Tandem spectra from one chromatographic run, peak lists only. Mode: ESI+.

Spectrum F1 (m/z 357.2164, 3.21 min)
133.078,9999
145.044,4067
163.142,2629
177.036,1799
188.981,2423
195.085,1217
207.077,1380
215.082,2046
223.969,2009
226.760,1678
232.241,2512
239.880,1161
241.056,1470
250.968,1603
295.127,3330
310.937,1664
313.188,2176
314.067,2729
321.045,1886
337.085,1300
339.012,4489
339.248,3930

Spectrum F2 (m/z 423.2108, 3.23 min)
139.990,3984
205.116,2381
224.099,3161
239.121,6005
249.991,3213
289.289,2461
319.022,2788
336.110,3464
358.772,3996
359.010,3476
361.942,4299
378.175,4477
380.064,5761
387.144,2961
387.976,4265
394.772,3112
397.866,2439
400.262,3720
404.065,9999
404.252,2394
405.200,8759
406.016,2849

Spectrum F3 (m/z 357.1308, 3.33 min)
130.928,1269
133.078,9999
145.049,3879
146.935,1084
163.990,778
171.045,771
177.042,2895
189.010,2700
195.075,2450
207.018,923
215.078,1046
243.051,959
265.174,1394
269.074,1310
295.113,1183
313.136,2322
334.918,787
337.109,1706
338.017,1060
339.213,2243
340.024,1274
355.020,1172

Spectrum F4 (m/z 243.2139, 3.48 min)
111.084,342
155.032,461
181.024,1470
182.047,430
183.006,9999
186.239,1092
196.944,1189
199.024,603
215.102,429
223.024,1763
223.960,391
225.206,390

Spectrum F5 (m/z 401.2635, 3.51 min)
133.086,9999
145.048,9110
147.011,1056
157.055,1623
170.982,1203
177.048,4016
189.018,4443
195.073,3791
207.044,3554
215.071,2065
221.088,1097
239.082,2001
251.094,5698
269.123,1317
295.104,3794
313.115,7167
314.082,1175
339.135,1282
357.177,7031
358.133,1070
383.206,1305
384.059,1661

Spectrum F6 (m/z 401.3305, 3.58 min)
133.076,9999
145.065,5361
163.016,1915
171.034,757
177.012,4790
189.066,3884
195.046,3645
207.048,3095
215.066,3911
220.998,1341
233.220,744
239.124,1778
251.091,5263
265.107,810
295.051,3745
295.227,1520
313.114,5717
339.082,2401
357.157,6669
382.194,791
383.144,2304
384.122,1335

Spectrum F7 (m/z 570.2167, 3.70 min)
299.931,727
343.963,730
419.110,4484
420.113,1121
445.075,3613
446.047,1380
461.991,1271
463.064,9999
464.056,2068
489.979,1514
506.070,814
506.778,867
507.082,1125
507.980,9936
508.955,2060
524.888,671
533.928,2090
549.933,648
550.896,769
551.874,6225
552.183,616
552.913,680

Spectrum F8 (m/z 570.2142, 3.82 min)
299.960,500
391.106,602
419.094,3425
420.047,1210
445.077,3357
445.974,755
447.058,1016
462.550,496
463.042,9999
464.075,3471
464.976,677
489.749,466
489.942,505
506.747,784
507.015,1418
507.959,4975
508.926,1294
526.200,511
533.916,1343
551.516,1398
551.899,3725
552.974,630

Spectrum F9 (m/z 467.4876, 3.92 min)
171.053,1139
209.088,1780
214.905,1284
239.897,1784
241.954,1546
257.012,1318
304.993,1149
335.073,1900
361.184,1449
379.201,3786
391.053,1794
399.834,1343
406.103,1348
414.241,1047
423.099,9999
423.345,1665
424.242,2851
448.230,4868
448.986,1237
449.189,3305
451.249,1584
463.303,2398

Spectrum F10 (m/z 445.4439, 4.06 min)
133.088,9999
145.051,6689
177.049,8671
189.053,3532
195.056,3589
196.109,1150
207.089,1633
208.211,1378
215.097,4357
221.124,2690
234.017,1142
239.087,4997
251.041,4963
252.158,1310
283.078,2191
295.103,4882
339.128,3818
357.134,4172
383.124,1055
401.154,7841
425.988,1218
427.233,1496

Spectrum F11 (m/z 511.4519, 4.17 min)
244.053,1193
244.928,1319
257.084,1592
261.116,1050
271.116,2788
277.178,911
278.147,1656
305.147,1232
317.146,1235
335.181,1220
349.222,1577
361.125,3220
381.116,2162
405.165,2178
406.303,1147
423.225,2182
447.179,1919
449.208,1825
465.872,3093
467.181,9999
468.182,2744
493.022,1496

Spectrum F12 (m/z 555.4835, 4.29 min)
171.927,547
287.334,722
317.141,1933
361.022,651
373.990,660
389.178,577
393.211,828
405.144,1438
407.204,648
423.022,715
423.313,1780
449.041,829
449.227,1445
467.244,1346
468.147,719
483.459,473
492.179,585
494.272,433
510.178,1509
511.277,9999
512.269,1529
521.991,1350

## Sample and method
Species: Fungi
Acquired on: amaZon X
Preparation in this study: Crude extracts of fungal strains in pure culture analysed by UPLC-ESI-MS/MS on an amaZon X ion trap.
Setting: root endosphere isolate
Material: crude extract of pure fungal culture
Method: UPLC-ESI-MS/MS, amaZon X
Project: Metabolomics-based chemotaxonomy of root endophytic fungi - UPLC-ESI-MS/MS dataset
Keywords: Endophytes, Fungi
